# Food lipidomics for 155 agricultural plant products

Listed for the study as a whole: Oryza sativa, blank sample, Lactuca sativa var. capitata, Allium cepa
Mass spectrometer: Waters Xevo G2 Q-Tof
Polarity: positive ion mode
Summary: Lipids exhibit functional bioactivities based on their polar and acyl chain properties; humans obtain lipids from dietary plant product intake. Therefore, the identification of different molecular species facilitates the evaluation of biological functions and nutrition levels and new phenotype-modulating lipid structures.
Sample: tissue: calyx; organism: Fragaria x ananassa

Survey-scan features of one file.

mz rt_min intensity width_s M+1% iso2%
838.596 3.89 2.0e3 10 59 -
958.643 3.92 2.5e4 13 - -
806.564 3.92 9.7e3 13 23 -
850.597 3.92 2.4e3 13 - -
445.362 3.92 2.2e3 6 - -
425.796 3.92 2.0e3 7 - -
756.551 3.96 8.3e5 11 47 12
1512.099 3.96 1.8e4 7 - -
1514.107 3.96 1.0e4 7 - -
723.513 3.96 8.3e3 9 - -
814.605 3.96 4.5e3 10 37 -
786.522 3.96 3.2e3 11 - -
794.575 4.00 8.6e4 9 53 15
714.505 4.00 8.0e4 9 - -
615.496 4.00 1.4e4 11 45 -
1496.077 4.00 8.0e3 7 - -
1538.117 4.00 5.1e3 10 - -
1454.026 4.00 3.1e3 7 - -
411.357 4.00 2.3e3 11 - -
782.567 4.03 2.8e5 10 48 14
740.521 4.03 9.2e4 6 51 13
577.516 4.03 1.6e4 10 43 -
767.556 4.03 6.8e3 12 - -
744.551 4.03 4.2e3 14 45 -
1523.095 4.03 3.8e3 8 - -
840.622 4.03 2.0e3 11 - -
934.647 4.07 2.9e4 5 58 -
602.497 4.12 1.1e4 11 41 -
585.469 4.12 6.1e3 13 43 -
322.267 4.12 2.5e3 6 - -
808.584 4.14 1.1e4 11 49 -
585.475 4.14 5.7e3 13 46 -
775.538 4.14 3.2e3 6 - -
903.564 4.14 2.2e3 11 - -
770.571 4.18 8.7e4 8 49 13
591.497 4.18 9.6e3 9 - -
728.524 4.18 4.9e3 11 - -
747.611 4.18 2.5e3 11 - -
758.567 4.21 3.5e5 10 47 14
960.661 4.21 1.2e5 6 59 19
716.520 4.21 6.3e4 11 41 6
965.617 4.21 3.3e3 8 - -
919.557 4.21 2.1e3 10 - -
951.584 4.25 4.0e3 14 - -
911.645 4.25 2.1e3 10 - -
413.376 4.28 1.4e5 8 - -
631.508 4.32 3.2e4 8 - -
397.380 4.32 6.0e3 6 - -
475.376 4.32 6.0e3 8 36 -
814.559 4.32 5.0e3 10 39 -
748.583 4.32 4.5e3 6 - -
712.488 4.32 3.2e3 27 41 -
688.490 4.32 3.0e3 13 26 -
769.573 4.32 2.5e3 15 - -
742.536 4.35 1.0e5 8 46 -
430.377 4.35 9.4e4 6 - -
431.383 4.35 4.5e4 6 - -
429.371 4.35 4.4e4 6 - -
784.481 4.35 5.6e3 10 - -
784.582 4.38 5.1e5 11 48 14
772.585 4.38 2.0e4 10 46 13
842.635 4.38 6.0e3 12 - -
1570.172 4.38 3.4e3 15 - -
734.566 4.38 2.5e3 13 - -
810.600 4.42 5.9e3 8 47 -
730.533 4.42 2.6e3 11 43 -
907.518 4.49 3.3e5 7 74 42
906.516 4.49 6.0e3 7 - -
912.526 4.49 2.9e3 6 - -
569.430 4.49 2.8e3 11 - -
760.581 4.51 2.2e4 13 47 26
630.527 4.51 6.2e3 7 40 -
613.495 4.51 3.4e3 13 - -
800.623 4.54 3.0e3 9 - -
632.522 4.57 4.2e4 7 - -
798.603 4.57 2.9e4 7 47 -
615.498 4.57 5.8e3 9 - -
672.540 4.61 7.1e3 13 45 -
744.551 4.64 3.3e4 8 49 12
479.479 4.64 4.7e3 4 - -
424.450 4.64 3.1e3 8 - -
988.683 4.64 2.4e3 7 - -
844.651 4.64 2.3e3 7 - -
786.598 4.65 1.8e5 9 51 14
808.577 4.67 2.4e3 6 47 -
770.601 4.68 8.0e3 13 48 -
537.535 4.68 6.7e3 4 35 -
774.600 4.68 3.2e3 11 - -
905.573 4.72 4.6e3 6 - -
749.622 4.72 3.1e3 4 - -
907.522 4.74 2.8e4 6 82 41
776.614 4.74 5.8e3 4 35 13
906.591 4.74 2.4e3 6 - -
472.446 4.75 2.3e3 5 - -
465.503 4.77 4.9e3 7 - -
503.409 4.77 4.2e3 8 36 -
622.538 4.77 2.6e3 11 43 -
608.523 4.80 1.2e5 6 42 10
591.497 4.80 2.0e4 6 28 -
650.565 4.80 5.7e3 7 - -
